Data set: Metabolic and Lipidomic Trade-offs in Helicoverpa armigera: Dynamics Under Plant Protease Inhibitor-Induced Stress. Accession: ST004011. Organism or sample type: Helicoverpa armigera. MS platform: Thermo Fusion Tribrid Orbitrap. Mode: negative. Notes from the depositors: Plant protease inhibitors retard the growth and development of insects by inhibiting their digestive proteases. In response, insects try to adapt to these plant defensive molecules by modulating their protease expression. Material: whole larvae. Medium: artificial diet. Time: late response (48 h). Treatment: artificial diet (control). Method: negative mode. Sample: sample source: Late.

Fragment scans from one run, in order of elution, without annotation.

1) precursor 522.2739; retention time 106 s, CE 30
78.9589 = 5
152.9957 = 100
153.9991 = 23
155.0000 = 31
171.0062 = 5
434.2406 = 3
435.2421 = 21

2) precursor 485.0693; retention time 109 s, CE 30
96.9924 = 10
112.9851 = 8
152.9841 = 17
156.9589 = 7
184.9705 = 6
230.9783 = 43
232.9736 = 13
240.9989 = 57
244.9635 = 7
245.0106 = 11
248.9886 = 100
250.9845 = 11
257.0137 = 7
259.0090 = 27
268.9940 = 19
287.0032 = 7
289.0002 = 64
307.0107 = 96
309.0066 = 52
327.0167 = 62
347.0217 = 22
349.6885 = 6
367.0282 = 97
385.0396 = 7
387.0342 = 57
397.2563 = 6
429.0253 = 8
449.0319 = 11

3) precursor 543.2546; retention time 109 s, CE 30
121.0187 = 2
129.9905 = 2
148.8082 = 4
148.8186 = 7
148.8286 = 10
148.8392 = 9
148.8491 = 6
148.8583 = 4
148.8775 = 3
148.8860 = 4
152.9957 = 33
153.9995 = 5
262.0097 = 5
277.2172 = 30
278.2206 = 100
279.2321 = 3
280.0208 = 4
475.2657 = 12
478.2317 = 3
543.2542 = 9

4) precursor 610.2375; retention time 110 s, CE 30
112.8549 = 2
112.9854 = 3
152.9956 = 37
165.8409 = 2
192.9884 = 3
196.0381 = 3
204.1544 = 2
214.0484 = 2
262.0094 = 12
277.2173 = 100
280.0209 = 8
351.8422 = 3
430.1298 = 2
455.2186 = 15
474.2629 = 40
542.2501 = 47

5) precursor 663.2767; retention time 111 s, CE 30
127.0293 = 4
152.9957 = 52
171.0060 = 8
239.9325 = 5
241.0115 = 21
279.2329 = 41
311.9565 = 6
315.0483 = 23
474.9090 = 5
595.2889 = 100
640.7189 = 5

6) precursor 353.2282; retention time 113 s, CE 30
96.9597 = 21
145.1473 = 11
202.9914 = 12
216.2047 = 12
297.3128 = 13
315.2537 = 100
350.3346 = 13

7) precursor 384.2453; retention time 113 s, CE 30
78.9519 = 6
92.9630 = 6
111.9441 = 6
130.0870 = 8
139.9608 = 6
298.2472 = 8
306.2136 = 9
315.2542 = 10
316.2575 = 100
336.2237 = 11
338.2397 = 28

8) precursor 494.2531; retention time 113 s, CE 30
78.9586 = 5
148.8083 = 5
148.8160 = 9
148.8266 = 13
148.8373 = 16
148.8465 = 10
148.8565 = 4
152.9957 = 100
153.8744 = 3
280.2357 = 8
297.2434 = 4
407.2213 = 20

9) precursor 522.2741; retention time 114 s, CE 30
78.9587 = 6
152.9957 = 100
153.9991 = 22
154.9999 = 29
171.0066 = 4
433.2379 = 4
434.2401 = 4
435.2417 = 26

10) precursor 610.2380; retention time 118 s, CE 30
102.9129 = 5
152.9957 = 58
183.1604 = 5
196.0376 = 6
262.0088 = 13
277.2172 = 100
279.2318 = 5
280.0203 = 7
310.0769 = 5
380.1552 = 5
445.4403 = 5
455.2171 = 18
474.2629 = 52
542.2491 = 60
569.1549 = 5

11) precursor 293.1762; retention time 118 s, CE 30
96.9600 = 50
113.0971 = 3
192.1154 = 2
220.1469 = 28
221.1546 = 65
236.1054 = 39
239.8209 = 1
293.1792 = 100

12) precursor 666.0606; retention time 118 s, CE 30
83.0728 = 3
83.9898 = 2
123.9391 = 3
124.8826 = 3
143.1308 = 3
159.9037 = 3
354.3402 = 3
371.6907 = 2
372.0560 = 2
384.9799 = 2
423.3082 = 3
569.8342 = 2
596.7077 = 3
659.2455 = 3
666.0595 = 100

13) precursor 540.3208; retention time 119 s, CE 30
244.0851 = 3
253.2173 = 100
254.2207 = 94
255.2236 = 79
265.2170 = 3
480.3001 = 18

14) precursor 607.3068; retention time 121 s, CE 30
79.9586 = 6
82.0001 = 5
112.9855 = 100
113.9887 = 12
123.8909 = 6
127.1276 = 7
138.9505 = 6
302.7908 = 6
361.6970 = 6
368.8250 = 6
516.3617 = 7
595.0783 = 7

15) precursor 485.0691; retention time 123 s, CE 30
98.8966 = 32
112.1494 = 33
112.9851 = 37
119.1202 = 27
139.0936 = 30
230.9775 = 35
240.9984 = 59
248.9881 = 78
289.0004 = 57
307.0107 = 100
309.0067 = 43
327.0161 = 51
367.0280 = 68
387.0372 = 38
456.3048 = 33

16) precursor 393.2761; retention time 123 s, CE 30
78.9588 = 2
127.0512 = 8
145.0619 = 8
148.8123 = 3
148.8216 = 4
148.8305 = 8
148.8403 = 5
148.8489 = 5
148.8570 = 2
148.8662 = 2
325.1843 = 100
331.2754 = 5
393.2751 = 5

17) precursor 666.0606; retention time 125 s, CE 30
197.1107 = 4
205.1787 = 4
289.0641 = 4
339.2672 = 3
448.5490 = 3
572.6214 = 4
594.8517 = 4
666.0598 = 100

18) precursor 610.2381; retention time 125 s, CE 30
96.0644 = 12
152.9957 = 62
211.2359 = 13
237.9339 = 13
239.9909 = 14
277.2176 = 100
280.0191 = 21
369.8485 = 14
455.2212 = 27
474.2638 = 46
478.6923 = 12
542.2494 = 74

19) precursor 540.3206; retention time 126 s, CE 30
156.8739 = 3
243.0833 = 3
243.2734 = 3
244.0842 = 3
253.2173 = 100
254.2204 = 91
255.2235 = 91
257.7863 = 3
343.1299 = 4
370.7231 = 3
395.3252 = 3
395.3549 = 3
426.2833 = 3
446.6991 = 3
480.2989 = 19

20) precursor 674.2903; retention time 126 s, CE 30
112.9855 = 100
258.0642 = 5
260.8329 = 5
279.2328 = 8
521.0555 = 5
538.7839 = 5
594.0667 = 5

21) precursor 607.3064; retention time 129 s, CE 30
84.9912 = 10
102.8697 = 11
112.9854 = 100
128.9693 = 11
138.8897 = 11
148.0472 = 12
163.8875 = 10
180.8241 = 13
185.1661 = 11
503.4580 = 12
594.3315 = 13

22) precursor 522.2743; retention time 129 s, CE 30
78.9587 = 11
103.8784 = 6
112.8417 = 7
148.8095 = 10
148.8154 = 17
148.8212 = 14
148.8269 = 12
148.8332 = 43
148.8392 = 11
148.8451 = 12
148.8510 = 14
152.9956 = 100
153.9993 = 20
154.9997 = 33
210.1731 = 7
237.1506 = 7
294.8735 = 8
351.3737 = 8
434.2377 = 10
435.2408 = 19
454.2826 = 10
487.2747 = 8

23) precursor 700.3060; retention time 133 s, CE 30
100.0638 = 2
112.9855 = 100
180.9728 = 5
216.0829 = 2
279.2326 = 4
280.9868 = 2
504.3085 = 3

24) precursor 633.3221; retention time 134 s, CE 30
112.9855 = 100
113.9888 = 9
279.2327 = 6
280.2362 = 7
505.3120 = 2

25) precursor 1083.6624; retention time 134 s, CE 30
242.0800 = 3
279.2329 = 100
504.3096 = 46

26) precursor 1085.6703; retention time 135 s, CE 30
242.0796 = 2
279.2329 = 100
280.2363 = 68
281.2390 = 22
504.3097 = 25
505.3130 = 32
506.3154 = 21

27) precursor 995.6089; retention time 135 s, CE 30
214.0486 = 2
279.2329 = 100
476.2782 = 15

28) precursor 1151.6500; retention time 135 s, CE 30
91.0275 = 4
112.9855 = 100
227.9814 = 4
279.2330 = 39
294.9485 = 4
329.7764 = 4
354.4016 = 5
406.9709 = 5
407.0008 = 6
437.0214 = 4
504.3098 = 18
753.3913 = 4
905.6476 = 5

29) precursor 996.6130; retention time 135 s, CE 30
214.0484 = 4
279.2329 = 100
280.2362 = 57
476.2782 = 13
477.2816 = 11

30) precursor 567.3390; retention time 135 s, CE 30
242.0795 = 2
244.0845 = 2
279.2330 = 43
280.2364 = 100
281.2393 = 63
282.2420 = 44
505.3131 = 2
506.3157 = 2
507.3185 = 15

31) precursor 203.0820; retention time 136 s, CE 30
127.0802 = 91
143.0189 = 93
145.9452 = 100
169.1831 = 84

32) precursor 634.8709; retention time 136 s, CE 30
103.8703 = 20
112.9855 = 100
115.0393 = 21
129.1483 = 18
130.9193 = 18
183.1150 = 20
189.0579 = 18
250.9497 = 20
279.2324 = 61
339.6967 = 22
402.4437 = 21
405.0052 = 17
490.9846 = 20

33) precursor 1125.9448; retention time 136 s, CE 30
75.0091 = 13
112.9858 = 16
148.8125 = 18
148.8215 = 46
148.8323 = 55
148.8423 = 43
148.8520 = 27
148.8617 = 20
175.9789 = 14
196.1340 = 13
298.0002 = 26
367.0404 = 14
375.0178 = 18
422.3558 = 14
434.5332 = 14
486.2305 = 13
560.2304 = 100
586.0256 = 14
595.4874 = 16
686.3713 = 15

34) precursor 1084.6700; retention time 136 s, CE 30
242.0799 = 4
279.2329 = 100
280.2363 = 50
504.3097 = 37
505.3129 = 32

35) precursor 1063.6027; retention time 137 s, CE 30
214.0485 = 2
279.2328 = 100
476.2780 = 48
544.2630 = 3

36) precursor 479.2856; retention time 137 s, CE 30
78.9589 = 3
152.9956 = 10
171.0065 = 6
214.0482 = 2
216.0528 = 2
279.2328 = 29
280.2363 = 100
281.2392 = 56
282.2419 = 73
405.2592 = 4

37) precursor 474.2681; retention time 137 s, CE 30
196.0379 = 5
214.0484 = 3
277.2173 = 100

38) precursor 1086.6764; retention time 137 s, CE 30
110.9584 = 3
114.9409 = 4
125.0684 = 4
279.2328 = 99
280.2363 = 100
281.2389 = 36
282.2437 = 7
504.3092 = 17
505.3128 = 39
506.3158 = 28
507.3181 = 12
561.2865 = 4
577.2542 = 4
1034.6842 = 4

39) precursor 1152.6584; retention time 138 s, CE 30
93.8951 = 10
112.9855 = 100
146.8098 = 9
148.8160 = 20
148.8265 = 28
148.8372 = 38
148.8476 = 20
148.8586 = 16
148.8677 = 9
148.8771 = 10
180.1615 = 9
232.9053 = 9
272.2557 = 10
279.2331 = 30
280.2366 = 13
465.1468 = 9
505.3152 = 11
1127.6316 = 10

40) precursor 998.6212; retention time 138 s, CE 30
84.0272 = 3
89.9688 = 3
100.8921 = 2
152.9956 = 6
214.0478 = 4
230.8198 = 3
279.2329 = 89
280.2362 = 100
281.2393 = 42
282.2422 = 10
372.8635 = 3
378.8958 = 3
400.7149 = 3
476.2790 = 8
477.2808 = 15
478.2878 = 14
479.2957 = 10

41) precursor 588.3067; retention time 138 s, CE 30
279.2328 = 100
303.2332 = 4
476.2778 = 7

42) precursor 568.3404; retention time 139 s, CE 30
76.9847 = 4
214.2667 = 4
244.7443 = 4
279.2330 = 40
280.2363 = 88
281.2394 = 100
282.2421 = 42
283.2450 = 24
507.3177 = 6
508.3202 = 14
533.6360 = 4
550.5532 = 4

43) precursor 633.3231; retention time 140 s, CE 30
112.9855 = 100
113.9889 = 7
279.2336 = 7
280.2363 = 8
563.1100 = 2

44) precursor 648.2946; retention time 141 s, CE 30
98.9544 = 7
110.0071 = 7
128.9594 = 43
129.0555 = 12
132.9651 = 8
251.2092 = 7
279.2328 = 100
321.2816 = 7
367.1215 = 8
388.4488 = 9
504.3090 = 24

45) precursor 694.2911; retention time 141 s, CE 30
78.9792 = 3
146.9610 = 32
174.9560 = 100
256.7851 = 3
397.7471 = 5
588.5459 = 3
690.2555 = 4
691.7123 = 3

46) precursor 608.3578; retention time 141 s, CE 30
89.0242 = 80
94.9473 = 5
204.9801 = 5
238.0488 = 7
279.2329 = 100
417.7368 = 6
476.2781 = 9
485.2839 = 35
518.2891 = 11
526.3144 = 5
540.0464 = 5

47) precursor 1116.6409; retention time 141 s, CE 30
101.9517 = 6
149.1248 = 6
152.9957 = 38
223.0024 = 8
241.0132 = 14
279.2340 = 14
281.2501 = 27
289.3045 = 7
315.0497 = 15
347.2866 = 7
354.4228 = 7
404.0517 = 7
597.3051 = 100
769.7805 = 8
783.8043 = 7
887.0067 = 6

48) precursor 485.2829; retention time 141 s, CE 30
485.2004 = 1
485.2826 = 100
485.3664 = 1

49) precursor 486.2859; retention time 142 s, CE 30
173.4844 = 2
486.2859 = 100

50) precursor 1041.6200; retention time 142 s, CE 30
78.9584 = 4
79.0429 = 3
149.8607 = 3
152.9957 = 100
171.0062 = 3
174.0452 = 3
210.2342 = 3
389.9254 = 3
405.9120 = 3
405.9669 = 3
435.2515 = 68
463.9897 = 3
497.7656 = 4
510.0334 = 3
522.2848 = 19
618.0949 = 3
668.1144 = 4
778.1819 = 4
829.5001 = 3
987.6111 = 3

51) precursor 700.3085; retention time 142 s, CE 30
112.9855 = 100
131.9200 = 4
201.1062 = 4
212.1483 = 5
257.7620 = 5
279.2343 = 7
318.8105 = 4
329.8434 = 5
488.4832 = 4
613.9730 = 5
